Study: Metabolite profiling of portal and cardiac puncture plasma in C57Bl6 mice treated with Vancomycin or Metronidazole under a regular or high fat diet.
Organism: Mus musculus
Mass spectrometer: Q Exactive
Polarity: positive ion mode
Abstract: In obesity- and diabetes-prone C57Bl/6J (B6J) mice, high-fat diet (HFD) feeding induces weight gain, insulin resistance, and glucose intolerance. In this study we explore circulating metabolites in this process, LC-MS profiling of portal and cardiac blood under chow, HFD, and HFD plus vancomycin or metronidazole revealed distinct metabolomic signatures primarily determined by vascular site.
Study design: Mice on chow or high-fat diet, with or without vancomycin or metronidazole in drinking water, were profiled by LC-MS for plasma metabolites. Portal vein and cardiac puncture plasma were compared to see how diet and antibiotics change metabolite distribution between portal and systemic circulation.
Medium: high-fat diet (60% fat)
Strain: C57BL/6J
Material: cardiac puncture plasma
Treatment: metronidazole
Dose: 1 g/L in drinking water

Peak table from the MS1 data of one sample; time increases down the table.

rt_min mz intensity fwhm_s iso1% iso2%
7.04 135.101 2.5e5 23 - -
7.04 173.077 5.2e5 4 9 -
7.05 214.140 4.7e5 3 11 -
7.05 116.081 7.7e5 2 4 -
7.05 111.055 2.4e5 7 - -
7.05 145.169 2.2e5 22 - -
7.05 86.096 2.6e6 1 - -
7.05 160.107 9.7e5 3 7 -
7.05 90.091 3.8e5 3 - -
7.05 342.261 2.4e5 4 - -
7.08 118.097 4.0e5 2 - -
7.09 329.140 3.4e5 3 - -
7.09 237.085 3.0e5 3 16 -
7.09 244.051 2.0e5 4 8 -
7.09 312.038 2.9e5 5 14 -
7.10 442.350 2.5e5 3 30 -
7.10 118.097 5.1e5 3 4 -
7.11 140.999 2.6e5 24 - -
7.11 226.081 2.5e5 4 - -
7.11 116.143 2.1e5 4 - -
7.12 797.645 2.4e5 5 - -
7.13 133.104 1.8e6 2 - -
7.14 799.661 1.1e6 6 - -
7.14 784.633 2.6e5 5 - -
7.14 652.406 4.3e5 4 32 -
7.15 783.630 5.2e5 5 - -
7.15 189.086 4.1e5 5 9 -
7.16 130.086 4.7e5 4 6 -
7.16 377.732 4.4e5 4 34 -
7.17 736.426 7.5e5 4 35 -
7.17 771.630 2.8e5 4 57 -
7.17 368.717 3.5e5 4 37 -
7.18 148.042 2.8e6 3 6 4
7.18 133.031 1.7e6 3 5 -
7.18 377.230 1.3e6 4 - -
7.18 75.099 7.8e5 8 - -
7.18 194.021 5.4e5 4 7 3
7.18 104.052 4.8e5 4 6 -
7.18 170.024 3.6e5 4 4 -
7.18 344.226 2.4e5 4 14 -
7.18 74.098 2.3e5 4 - -
7.18 166.052 9.0e5 5 6 5
7.18 302.194 3.0e5 4 24 -
7.19 757.614 9.9e5 4 52 -
7.19 316.246 4.7e5 3 20 -
7.19 273.088 3.9e5 3 13 -
7.20 773.645 5.7e5 5 48 16
7.20 90.976 4.9e5 11 - -
7.20 158.099 2.5e5 4 13 -
7.20 781.612 2.3e5 6 43 -
7.20 787.661 2.3e6 7 53 13
7.20 759.630 1.3e6 5 49 12
7.21 192.158 7.9e5 4 9 -
7.22 176.065 2.1e6 3 - -
7.23 314.230 3.7e5 4 17 -
7.23 745.615 3.0e5 5 57 -
7.23 147.076 2.7e5 3 6 -
7.23 312.038 2.7e5 4 - -
7.23 329.140 2.1e5 2 - -
7.23 728.571 2.6e5 4 - -
7.23 134.117 2.2e5 3 - -
7.23 752.569 1.8e5 4 - -
7.23 732.603 1.6e6 4 30 -
7.24 364.103 1.9e5 6 20 -
7.24 729.584 2.0e6 5 43 -
7.24 753.580 6.0e5 4 51 -
7.24 274.109 2.7e5 4 19 -
7.25 751.565 3.9e5 4 - -
7.25 90.976 5.1e5 4 - -
7.26 123.091 1.1e6 2 - -
7.26 718.587 2.2e5 5 - -
7.27 336.214 1.7e5 3 20 -
7.27 78.171 3.0e5 2 - -
7.28 717.584 4.9e5 5 - -
7.28 114.091 3.9e5 7 9 -
7.28 116.106 3.3e5 1 - -
7.28 78.283 2.3e5 1 - -
7.28 165.113 1.8e5 21 - -
7.28 78.283 3.6e5 4 - -
7.29 204.044 1.7e5 3 - -
7.30 245.221 3.4e5 3 16 -
7.30 741.523 2.5e5 4 - -
7.30 130.108 2.4e5 7 - -
7.30 78.173 1.1e6 4 - -
7.30 78.171 7.8e5 4 - -
7.30 78.284 4.6e5 3 - -
7.30 214.084 1.9e5 3 - -
7.31 236.163 2.3e5 3 19 -
7.31 343.283 1.8e5 4 49 -
7.31 184.072 7.2e5 6 - -
7.31 75.099 6.1e5 2 - -
7.31 726.051 3.6e5 4 - -
7.31 696.432 2.4e5 3 - -
7.31 443.294 2.2e5 3 - -
7.31 77.949 1.9e5 3 - -
7.32 357.233 2.6e5 4 38 -
7.32 90.976 1.7e6 1 - -
7.32 780.451 3.4e5 4 40 11
7.33 116.106 1.3e6 4 6 -
7.33 399.243 1.3e6 4 38 -
7.33 104.106 4.5e5 2 6 -
7.33 719.564 2.2e5 4 42 -
7.33 390.730 2.0e5 3 - -
7.35 75.099 5.9e5 3 - -
7.35 675.537 5.0e5 4 44 13
7.35 81.017 3.2e5 5 - -
7.35 723.535 1.6e6 2 50 -
7.35 793.536 9.3e5 4 40 10
7.35 401.721 3.2e5 2 33 -
7.35 718.542 2.2e5 2 79 -
7.35 80.615 1.7e5 6 - -
7.36 791.521 2.5e5 3 59 -
7.36 103.130 2.4e5 25 - -
7.36 711.534 2.0e6 2 44 10
7.36 779.521 4.0e5 2 33 -
7.36 785.406 2.4e5 3 51 -
7.36 697.519 1.0e6 3 55 10
7.36 122.080 1.7e5 2 - -
7.37 765.505 3.1e5 3 45 -
7.37 635.372 2.5e5 4 - -
7.38 310.199 3.5e5 4 - -
7.38 232.114 2.0e5 3 - -
7.38 771.846 1.0e6 6 - -
7.38 277.096 2.0e5 2 - -
7.39 432.915 1.1e6 6 - -
7.39 105.042 8.1e5 6 - -
7.39 703.358 4.9e5 4 - -
7.39 270.975 4.1e5 6 - -
7.39 70.540 3.7e5 6 - -
7.39 78.094 3.1e5 6 - -
7.39 101.003 3.0e5 7 - -
7.39 199.989 2.5e5 6 - -
7.39 132.002 1.7e6 6 - -
7.39 236.070 1.5e6 6 - -
7.39 500.902 7.6e5 6 - -
7.39 216.921 7.1e5 2 - -
7.39 85.648 2.4e5 6 - -
7.39 70.539 2.0e5 6 - -
7.39 78.092 1.9e5 6 - -
7.40 736.850 2.1e6 5 - -
7.40 135.002 9.6e5 6 - -
7.40 737.352 6.2e5 5 - -
7.40 600.878 4.3e5 5 - -
7.41 499.901 1.8e6 6 - -
7.41 668.864 1.5e6 5 - -
7.41 91.979 1.4e6 6 - -
7.41 567.888 1.3e6 6 43 -
7.41 703.860 1.3e6 6 - -
7.41 92.980 6.0e5 7 - -
7.41 185.114 4.2e5 8 - -
7.41 237.073 2.1e5 2 - -
7.41 431.914 2.9e6 6 - -
7.41 202.179 6.7e5 4 - -
7.41 771.345 5.8e5 4 - -
7.41 772.848 3.1e5 6 - -
7.41 228.954 2.9e6 6 - -
7.41 90.973 8.8e5 2 - -
7.41 90.971 3.0e5 3 - -
7.41 304.057 2.1e5 3 - -
7.41 259.073 1.9e5 2 - -
7.42 704.861 5.0e5 6 - -
7.42 157.083 2.0e5 5 - -
7.42 296.941 4.1e5 7 - -
7.43 737.853 4.5e5 3 - -
7.43 669.366 4.1e5 5 52 -
7.44 160.026 1.7e5 2 - -
7.44 226.965 7.3e5 6 - -
7.44 630.442 3.5e5 4 - -
7.44 299.121 1.8e5 3 - -
7.45 158.957 5.5e5 4 - -
7.45 158.958 5.5e5 2 - -
7.45 608.461 2.0e5 5 - -
7.45 147.046 2.2e5 1 - -
7.46 343.067 2.9e5 2 - -
7.46 321.085 2.9e5 2 - -
7.46 299.104 7.2e5 3 21 -
7.46 126.127 3.1e5 4 - -
7.46 261.129 3.1e5 11 - -
7.47 145.107 1.5e6 1 - -
7.48 164.067 2.5e5 3 - -
7.48 168.037 1.7e5 3 - -
7.48 286.199 2.4e5 3 - -
7.48 100.075 1.8e5 15 - -
7.49 145.108 1.8e6 2 7 -
7.49 173.077 7.7e5 6 - -
7.49 217.103 5.9e5 11 - -
7.49 143.153 3.6e5 15 - -
7.49 103.130 2.9e5 14 - -
7.49 72.080 8.2e5 1 - -
7.49 222.078 2.5e5 3 - -
7.50 104.106 1.8e6 5 - -
7.51 80.130 8.8e5 1 - -
7.51 423.734 2.9e5 4 17 -
7.52 366.009 4.0e5 3 12 -
7.52 433.997 3.8e5 3 11 -
7.52 501.984 3.2e5 3 6 -
7.52 142.085 5.1e5 10 - -
7.52 379.246 3.1e5 3 56 -
7.53 421.256 1.3e6 4 40 -
7.53 230.036 1.0e6 3 7 -
7.53 261.142 3.2e5 4 18 -
7.53 301.109 5.1e5 2 11 -
7.53 222.147 4.4e5 3 14 -
7.53 602.412 3.3e5 3 43 -
7.53 369.095 9.0e5 3 11 -
7.53 580.429 6.2e5 3 34 9
7.54 119.089 1.6e6 3 3 -
7.54 306.073 1.1e6 4 - -
7.54 123.054 4.7e5 3 10 -
7.54 377.146 6.4e5 3 13 -
7.54 174.123 2.2e5 4 - -
7.55 125.129 5.2e5 4 - -
7.55 238.086 4.7e5 4 - -
7.55 309.159 3.6e5 3 6 -
7.55 293.111 3.0e5 4 18 -
7.55 786.593 2.4e5 6 52 28
7.55 758.562 1.8e5 7 - -
7.55 171.103 2.7e5 3 22 -
7.55 572.367 2.4e5 3 38 -
7.55 127.086 1.9e5 4 - -
7.55 550.384 1.7e5 3 54 -
7.56 127.139 1.1e6 3 7 -
7.56 385.196 1.7e5 3 13 -
7.57 130.085 2.7e5 7 6 -
7.57 151.096 2.7e5 11 - -
7.57 578.414 2.2e5 4 44 -
7.58 658.304 2.7e5 4 39 -
7.58 118.122 1.3e6 3 - -
7.58 402.169 1.1e6 4 18 -
7.58 167.153 2.4e5 62 - -
7.59 590.317 1.7e6 4 32 -
7.59 470.157 4.3e5 4 19 -
7.59 538.144 2.1e5 3 - -
7.60 148.096 4.2e5 5 - -
7.60 381.191 5.1e5 4 - -
7.60 570.349 4.2e5 8 - -
7.61 260.184 2.0e6 3 15 -
7.61 162.075 7.1e5 2 - -
7.61 195.122 4.7e5 11 - -
7.61 139.122 2.3e5 13 - -
7.61 132.101 9.8e5 9 - -
7.61 100.111 1.8e5 15 - -
7.61 552.399 1.0e6 4 36 7
7.61 548.369 3.4e5 4 33 -
7.61 463.269 2.0e5 2 48 -
7.61 377.230 1.7e5 3 40 -
7.61 279.132 1.7e5 3 14 -
7.62 614.335 4.1e5 4 - -
7.62 146.979 3.3e5 13 - -
7.62 232.916 2.5e5 3 - -
7.62 118.064 2.1e5 16 - -
7.62 195.002 1.9e5 4 - -
7.62 162.075 2.4e6 1 - -
7.62 173.020 4.4e5 5 - -
7.62 574.380 2.8e5 3 - -
7.62 88.112 2.0e5 3 - -
7.63 164.929 9.7e5 3 - -
7.63 144.981 5.5e5 13 - -
7.63 634.304 4.3e5 3 28 12
7.63 142.947 1.5e6 3 - -
7.63 132.101 9.8e5 3 9 -
7.63 245.074 5.9e5 44 - -
7.63 206.039 2.1e5 2 - -
7.63 239.147 1.8e5 11 - -
7.64 81.017 3.3e5 45 - -
7.64 173.200 2.1e5 15 - -
7.64 144.065 2.8e5 4 - -
7.65 162.075 2.9e6 2 7 -
7.65 242.924 8.1e5 2 4 7
7.65 396.162 2.7e5 2 - -
7.65 572.366 2.1e5 4 30 -
7.65 560.365 1.9e5 3 34 -
7.65 538.384 1.8e6 3 30 7
7.65 180.903 6.5e5 2 - -
7.65 443.270 5.8e5 3 38 -
7.65 174.937 2.6e5 2 - -
7.65 401.259 2.4e5 4 43 -
7.65 650.278 2.1e5 2 21 -
7.65 222.012 1.7e5 2 - -
7.66 550.384 8.2e5 3 31 -
7.66 158.921 7.8e5 2 - -
7.66 264.863 2.2e5 2 - -
7.66 196.877 1.1e6 2 - -
7.66 106.950 6.6e5 8 - -
7.66 189.051 3.7e5 4 - -
7.66 277.103 2.2e5 8 - -
7.67 258.897 1.4e6 3 4 16
7.67 280.837 3.3e5 3 - -
7.67 588.338 3.1e5 3 31 -
7.67 510.352 2.6e5 3 31 -
7.67 480.342 1.9e5 4 29 -
7.67 237.986 1.8e5 2 - -
7.67 576.338 6.2e5 3 34 11
7.67 510.780 3.7e5 4 - -
7.67 453.734 3.6e5 3 45 -
7.67 342.858 3.4e5 3 - -
7.68 174.895 2.0e6 5 - -
7.68 464.199 4.1e5 3 42 -
7.68 426.819 3.8e5 5 - -
7.68 364.798 2.9e5 2 - -
7.68 176.893 2.7e5 4 - -
7.68 644.268 2.3e5 2 32 -
7.68 594.740 1.8e5 3 - -
7.68 190.911 2.9e6 5 3 18
7.68 212.850 2.4e6 4 - -
7.68 214.849 5.6e5 4 - -
7.68 233.077 4.1e5 4 11 -
7.68 464.733 1.7e5 3 - -
7.68 448.759 1.7e5 3 - -
7.69 358.832 1.5e6 4 6 27
7.69 296.811 5.2e5 4 - -
7.69 382.769 1.7e5 2 - -
7.69 442.793 1.3e6 4 8 41
7.69 526.754 1.1e6 3 9 47
7.69 696.671 2.4e5 2 - -
7.69 543.732 1.8e5 3 - -
7.69 252.044 9.3e5 4 - -
7.69 380.771 3.8e5 3 - -
7.70 544.726 1.3e6 3 9 25
7.70 610.713 4.7e5 3 - -
7.70 694.673 4.3e5 3 - -
7.70 712.646 3.6e5 3 - -
7.70 210.881 3.4e5 3 - -
7.70 796.606 2.6e5 2 - -
7.70 778.633 2.5e5 3 - -
7.70 542.728 2.7e6 3 - -
7.70 374.806 2.0e6 3 5 35
7.70 626.687 8.5e5 3 10 54
7.70 294.841 7.9e5 3 - -
7.70 690.250 3.3e5 3 - -
7.70 612.712 2.8e5 3 - -
7.70 794.608 2.7e5 3 - -
7.70 462.763 2.5e5 3 - -
7.71 710.647 4.1e5 3 - -
7.71 79.989 4.1e5 4 - -
7.71 570.341 2.8e5 4 - -
7.71 105.110 1.4e6 5 3 -
7.71 586.324 2.9e5 3 43 -
7.72 730.243 1.7e6 3 32 20
7.72 642.251 1.1e6 3 32 14
7.72 560.289 6.2e5 2 25 37
7.72 548.370 4.4e5 4 - -
7.72 126.920 3.5e5 4 - -
7.72 726.212 3.3e5 3 50 32
7.72 798.230 2.3e5 3 24 -
7.72 254.159 2.2e5 4 - -
7.72 166.950 2.0e5 4 - -
7.73 715.272 1.7e5 3 - -
7.73 120.065 1.9e6 1 - -
7.73 630.309 9.3e5 5 31 -
7.73 618.252 6.2e5 2 27 -
7.73 750.210 2.3e5 3 - -
7.73 279.937 2.8e5 3 - -
7.73 207.205 2.1e5 8 - -
7.74 102.127 2.3e6 3 - -
7.74 86.096 1.2e6 3 - -
7.74 714.269 5.1e5 3 - -
7.74 131.090 2.9e5 4 - -
7.74 585.292 2.7e5 3 - -
7.74 345.887 1.9e5 2 - -
7.74 247.127 1.7e5 3 - -
7.74 195.976 2.0e6 3 6 14
7.74 666.252 8.7e5 3 35 13
7.74 584.307 4.3e5 4 35 -
7.74 261.926 4.1e5 3 - -
7.75 184.072 4.2e5 5 - -
7.75 330.109 3.8e5 4 - -
7.75 118.064 2.2e5 3 - -
7.75 363.897 1.7e5 3 - -
7.75 179.981 2.2e5 3 - -
7.75 347.923 1.7e5 3 - -
7.76 223.971 8.0e5 3 4 17
7.76 650.278 3.5e5 3 - -
7.76 84.044 1.7e5 6 - -
7.76 566.317 1.3e6 3 32 -
7.76 130.049 1.0e6 3 - -
7.76 180.002 8.8e5 3 - -
7.76 644.269 6.2e5 3 33 -
7.77 207.997 4.1e5 3 - -
7.77 245.952 2.5e5 3 - -
7.77 548.355 1.7e5 2 - -
7.77 104.070 7.5e5 3 - -
7.77 628.294 4.3e5 3 30 -
7.77 164.028 2.0e5 2 - -
7.77 102.054 8.5e5 4 4 -
7.78 548.308 1.2e6 3 30 -
7.78 282.117 3.3e5 3 - -
7.78 140.999 2.8e5 24 - -
7.78 242.924 2.1e5 4 - -
7.78 532.277 2.0e5 3 - -
7.78 580.275 1.7e5 3 43 -
7.79 102.127 2.9e6 3 - -
7.79 532.335 2.4e5 3 41 -
7.80 120.065 2.3e6 2 - -
7.80 150.112 4.7e5 3 - -
7.80 130.086 4.4e5 5 - -
7.80 181.960 3.7e5 4 - -
7.81 102.127 2.6e6 3 - -
7.81 246.168 1.6e6 5 - -
7.81 626.278 6.6e5 4 25 -
